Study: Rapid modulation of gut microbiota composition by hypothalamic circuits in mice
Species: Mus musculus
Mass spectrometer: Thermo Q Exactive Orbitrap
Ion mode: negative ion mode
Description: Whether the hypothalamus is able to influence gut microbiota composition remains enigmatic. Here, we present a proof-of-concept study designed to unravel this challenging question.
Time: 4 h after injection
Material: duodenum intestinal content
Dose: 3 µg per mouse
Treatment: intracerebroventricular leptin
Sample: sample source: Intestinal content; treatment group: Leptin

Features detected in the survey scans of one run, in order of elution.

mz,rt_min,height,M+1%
62.2413,11.65,1.4e5,-
534.9236,11.65,1.3e5,-
398.9510,11.65,1.2e5,-
104.9550,11.65,1.2e5,-
79.2388,11.65,8.7e4,-
112.9837,11.71,7.4e5,-
112.9814,11.71,5.6e5,-
792.8626,11.71,5.5e5,-
622.8925,11.71,2.8e5,-
238.9319,11.71,1.4e5,-
482.0298,11.71,1.3e5,-
826.8543,11.71,1.2e5,-
306.9191,11.71,1.2e5,-
156.0292,11.71,8.2e4,-
374.9067,11.71,7.0e4,-
222.9842,11.71,4.0e4,-
112.9948,11.76,1.7e5,-
112.9974,11.76,9.7e4,-
265.9505,11.76,7.9e4,-
250.9759,11.76,7.2e4,-
391.0162,11.81,3.3e5,-
68.9957,11.81,3.3e5,-
303.2329,11.81,1.9e5,-
375.2755,11.81,9.6e4,-
199.9700,11.87,4.5e5,-
261.0225,11.87,9.4e4,-
403.3068,11.87,5.3e4,-
201.0024,11.87,4.8e4,-
194.0829,11.87,4.6e4,-
129.9770,11.92,5.7e5,-
372.1890,11.97,2.3e5,-
267.0208,11.97,2.0e5,-
164.0398,11.97,1.2e5,-
74.0249,12.02,5.8e5,-
193.0361,12.02,5.3e5,-
114.0209,12.02,4.1e5,-
226.0395,12.02,1.5e5,-
90.9940,12.02,1.3e5,-
358.1733,12.02,1.2e5,-
308.0988,12.02,6.0e4,-
149.0466,12.08,4.7e5,-
217.0835,12.08,3.0e5,-
201.0888,12.08,2.9e5,-
234.0557,12.08,2.6e5,-
124.0086,12.08,1.3e5,-
238.9944,12.08,1.3e5,-
119.0363,12.08,6.1e4,-
274.1043,12.08,5.2e4,-
133.0348,12.13,6.8e5,-
200.0185,12.13,5.1e5,-
207.0453,12.13,3.9e5,-
86.0001,12.13,3.2e5,-
217.0082,12.13,2.5e5,-
222.0000,12.13,2.5e5,-
246.1097,12.13,2.1e5,-
275.0884,12.13,1.6e5,-
173.0100,12.13,1.3e5,-
345.1782,12.13,1.2e5,-
96.0099,12.13,7.4e4,-
432.2103,12.13,6.9e4,-
302.1359,12.13,4.8e4,-
191.0205,12.13,3.3e4,-
156.0676,12.13,3.1e4,-
140.0114,12.13,2.6e4,-
91.0277,12.19,3.7e5,-
128.9609,12.19,2.3e5,-
505.2253,12.19,2.0e5,-
347.1577,12.19,1.5e5,-
361.1731,12.19,1.4e5,-
304.1153,12.19,1.3e5,-
289.9867,12.19,1.1e5,-
82.9546,12.19,8.7e4,-
226.9968,12.19,6.8e4,-
467.3014,12.19,6.7e4,-
333.0595,12.19,6.3e4,-
99.0095,12.19,5.6e4,-
224.0415,12.19,3.9e4,-
166.0155,12.19,2.2e4,-
68.9957,12.24,3.7e5,-
248.9604,12.24,2.3e5,-
218.9640,12.24,2.2e5,-
66.0097,12.24,1.2e5,-
142.9829,12.24,1.2e5,-
432.1737,12.24,1.1e5,-
125.0257,12.24,1.1e5,-
154.9998,12.24,1.0e5,-
229.0049,12.24,9.4e4,-
304.0769,12.24,5.5e4,-
228.0645,12.24,5.3e4,-
185.0132,12.24,5.3e4,-
153.0317,12.24,4.0e4,-
172.0989,12.24,4.0e4,-
248.0776,12.24,3.8e4,-
141.0207,12.24,3.3e4,-
146.0834,12.24,2.7e4,-
194.9248,12.24,2.2e4,-
216.0994,12.29,5.4e5,-
140.9873,12.29,4.3e5,-
172.9587,12.29,1.5e5,-
327.2331,12.29,9.2e4,-
229.0120,12.29,8.1e4,-
174.0029,12.29,7.9e4,-
418.1949,12.29,7.3e4,-
400.2790,12.29,7.3e4,-
401.2914,12.29,6.7e4,-
217.1199,12.29,3.1e4,-
450.2856,12.29,3.1e4,-
144.9245,12.29,3.1e4,-
82.9466,12.29,3.0e4,-
202.0841,12.35,5.3e5,-
317.1466,12.35,5.0e5,-
247.0935,12.35,3.8e5,-
91.0275,12.35,3.5e5,-
84.0097,12.35,5.0e4,-
208.0548,12.35,4.6e4,-
435.1191,12.40,2.8e5,-
83.0256,12.40,1.5e5,-
182.9807,12.40,1.1e5,-
347.0396,12.40,1.1e5,-
188.9825,12.40,9.2e4,-
124.9563,12.40,3.6e4,-
423.2363,12.40,2.8e4,-
230.0341,12.45,2.2e5,-
235.9539,12.45,2.0e5,-
88.0045,12.45,5.3e4,-
119.9482,12.45,5.1e4,-
121.0056,12.45,3.6e4,-
130.9585,12.45,3.0e4,-
238.0684,12.51,2.6e5,-
243.0600,12.51,8.8e4,-
404.1789,12.51,8.2e4,-
203.9373,12.51,6.3e4,-
228.0993,12.51,5.5e4,-
116.9085,12.51,3.2e4,-
172.0623,12.51,2.6e4,-
143.0726,12.51,2.5e4,-
242.0761,12.56,5.5e5,-
300.0489,12.56,3.8e5,-
399.2752,12.56,2.6e5,-
331.1259,12.56,2.4e5,-
233.0783,12.56,2.2e5,-
149.0478,12.56,1.1e5,-
84.9437,12.56,3.7e4,-
183.0052,12.62,4.9e4,-
308.0915,12.62,4.5e4,-
203.0680,12.67,2.0e5,-
282.0357,12.72,5.8e5,-
78.9582,12.72,1.2e5,-
182.9978,12.72,1.2e5,-
135.9721,12.72,7.5e4,-
140.0126,12.72,7.4e4,-
303.1310,12.72,7.2e4,-
162.9835,12.72,5.2e4,-
152.9968,12.72,4.0e4,-
229.0125,12.72,3.9e4,-
135.0518,12.72,2.8e4,-
246.1095,12.78,4.5e5,-
68.9958,12.78,3.4e5,-
487.2154,12.78,2.7e5,-
451.2674,12.78,1.7e5,-
267.9524,12.78,3.9e4,-
317.0103,12.78,2.2e4,-
274.1042,12.83,6.3e5,-
276.1199,12.83,3.2e5,-
171.0422,12.83,7.5e4,-
144.0466,12.83,5.2e4,-
210.0776,12.83,2.8e4,-
115.0050,12.88,4.7e5,-
71.0139,12.88,2.3e5,-
261.0284,12.88,1.5e5,-
175.0733,12.94,7.9e5,-
164.9580,12.94,5.6e5,-
142.9762,12.94,5.4e5,-
273.0378,12.94,4.4e5,-
194.9472,12.94,3.5e5,-
159.9663,12.94,2.2e5,-
216.9289,12.94,1.9e5,-
260.0886,12.94,1.4e5,-
174.9477,12.94,1.3e5,-
136.8643,12.94,1.1e5,-
233.9303,12.94,6.4e4,-
176.9369,12.94,5.5e4,-
245.9474,12.94,4.5e4,-
233.9358,12.94,3.8e4,-
236.0052,12.94,3.8e4,-
336.8875,12.94,3.2e4,-
90.9814,12.99,3.8e5,-
301.1306,12.99,2.9e5,-
91.0286,12.99,2.4e5,-
134.8663,12.99,2.0e5,-
189.0525,12.99,1.7e5,-
181.9482,12.99,1.3e5,-
78.9593,12.99,1.0e5,-
229.9375,12.99,9.5e4,-
154.9294,12.99,7.3e4,-
290.0992,12.99,6.7e4,-
255.0293,12.99,6.6e4,-
284.9158,12.99,5.2e4,-
127.0526,12.99,4.5e4,-
88.9886,12.99,4.5e4,-
